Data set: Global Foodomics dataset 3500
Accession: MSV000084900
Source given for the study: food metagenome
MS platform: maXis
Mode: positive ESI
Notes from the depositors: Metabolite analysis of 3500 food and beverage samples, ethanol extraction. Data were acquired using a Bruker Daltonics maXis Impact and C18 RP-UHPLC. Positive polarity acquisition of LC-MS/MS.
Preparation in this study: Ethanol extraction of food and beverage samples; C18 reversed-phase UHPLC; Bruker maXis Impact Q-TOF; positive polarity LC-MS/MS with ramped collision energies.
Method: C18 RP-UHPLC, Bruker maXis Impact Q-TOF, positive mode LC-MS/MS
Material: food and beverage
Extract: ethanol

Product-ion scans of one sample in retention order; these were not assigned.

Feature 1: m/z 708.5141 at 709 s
439.2045 10
440.2066 2
495.2668 57
496.2713 22
497.2752 4
551.3309 87
552.3342 34
553.3344 6
607.3936 100
608.3961 43
609.3981 7
639.4941 3
663.4544 94
664.4587 45
665.4634 11
705.5448 6
706.5417 4
708.5149 23

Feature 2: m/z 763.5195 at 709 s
101.0717 100
102.0742 5
184.0731 3
354.2823 2
551.3242 2
623.5049 46
624.5081 19
625.5110 3

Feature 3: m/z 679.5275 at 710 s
439.2053 2
495.2680 9
496.2679 2
551.3300 12
552.3339 4
553.3316 1
607.3926 13
608.3979 4
609.3931 1
663.4546 8
664.4595 4
665.4567 1
676.7891 1
677.1202 1
677.4082 2
679.5287 100

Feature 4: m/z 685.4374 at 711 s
682.5383 1
685.4369 100

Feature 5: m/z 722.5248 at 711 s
495.2678 4
551.3318 5
607.3920 5
663.4570 3
685.4362 100
686.4401 27

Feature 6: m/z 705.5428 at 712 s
439.2050 1
495.2650 4
496.2732 1
551.3281 4
552.3340 1
607.3914 4
608.3915 1
639.5014 1
663.4564 4
664.4573 1
703.5025 1
705.5443 100

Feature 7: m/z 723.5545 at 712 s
551.3321 1
608.3964 1
663.4547 1
685.4365 23
686.4426 7
687.4391 1
721.4646 1
723.5543 100

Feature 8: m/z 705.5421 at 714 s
495.2679 5
551.3300 4
607.4013 5
608.4027 3
638.5481 5
639.4969 13
640.4935 3
663.4558 7
705.5428 100

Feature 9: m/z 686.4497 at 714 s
452.2854 2
475.2914 3
670.7852 3
671.1174 6
671.4498 3
671.7817 3
686.4498 100

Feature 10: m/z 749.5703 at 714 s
184.0746 4
360.2581 2
611.5085 2
747.4868 2
749.5693 100

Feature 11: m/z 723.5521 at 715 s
589.4851 15
590.4785 9
685.4358 54
686.4406 25
723.5536 100

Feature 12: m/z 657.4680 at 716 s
589.4810 100
590.4846 48
591.4874 12
655.4263 3

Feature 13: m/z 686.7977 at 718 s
335.1844 2
467.3154 1
615.4949 16
616.5045 9
617.5106 2
670.7938 2
671.1188 2
671.4589 2
679.4589 2
683.4490 3
684.3781 2
686.7963 100

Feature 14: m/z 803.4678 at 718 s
91.0538 5
133.1027 5
134.9823 29
184.0726 56
201.1631 5
385.2782 7
475.2218 12
665.5010 5
669.4847 12
670.4939 11
691.3317 5
691.4689 100
692.4737 56
693.4735 14
799.4897 9
800.4775 11
801.4577 4
803.4661 54

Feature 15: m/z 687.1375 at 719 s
380.2479 2
394.2400 1
409.2703 2
438.7920 1
615.4977 10
616.5049 11
617.5012 4
670.7870 2
671.1193 1
679.4556 1
684.3737 2
685.1315 1
685.4357 13
685.5327 2
687.1371 100

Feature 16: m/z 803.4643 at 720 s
134.9808 25
184.0737 44
385.2785 3
475.2220 6
476.2254 4
661.5206 4
669.4914 11
670.4920 6
691.4703 100
692.4711 39
693.4803 12
694.4855 3
709.4908 5
741.4554 3
800.4730 6
801.5039 6
801.5765 3
803.4632 65

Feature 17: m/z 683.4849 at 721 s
389.2519 5
409.2665 5
438.2838 5
447.2880 3
467.3051 5
467.8074 3
496.3320 3
505.3439 3
615.4976 100
616.5009 36
617.5002 7
670.7855 3
671.1204 5
681.4217 3

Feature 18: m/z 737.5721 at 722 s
184.0749 3
597.4872 3
666.5235 4
735.4527 12
737.5708 100

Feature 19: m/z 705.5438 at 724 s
551.3262 1
641.5127 8
642.5146 2
686.8098 1
705.5447 100

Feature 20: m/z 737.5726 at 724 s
184.0651 3
597.4895 3
666.5192 2
735.4612 11
737.5698 100

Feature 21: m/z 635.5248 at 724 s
633.4333 5
635.5233 100

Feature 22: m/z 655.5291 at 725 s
589.4824 17
653.3856 5
655.5255 100

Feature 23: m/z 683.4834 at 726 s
380.7515 5
389.2459 5
438.7872 4
467.3055 7
496.3339 5
505.3362 7
554.8781 4
615.4979 100
616.4987 32
617.5032 5
621.4220 4
681.4099 6
681.5490 28

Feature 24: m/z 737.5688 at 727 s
667.5275 1
668.5325 1
735.4513 2
737.5698 100

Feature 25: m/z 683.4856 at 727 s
447.2893 4
467.3042 6
525.3490 4
615.3781 4
615.4962 100
616.5051 25
617.5023 5
681.4134 5
681.5467 52

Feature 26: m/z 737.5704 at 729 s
667.5375 1
735.4537 3
737.5701 100

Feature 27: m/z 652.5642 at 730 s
649.3995 2
649.5275 5
652.5652 100

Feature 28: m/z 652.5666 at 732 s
651.5450 2
652.5665 100

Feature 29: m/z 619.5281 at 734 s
309.9541 2
351.9595 2
393.9716 4
415.9712 4
455.9867 4
475.9923 4
477.9877 6
540.0088 14
541.0066 2
558.0163 7
617.4282 2
617.5132 8
619.5286 100

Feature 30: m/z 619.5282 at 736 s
393.9676 5
455.9921 8
475.9874 12
477.9861 15
540.0084 44
558.0085 14
616.5775 10
617.5178 6
619.5280 100
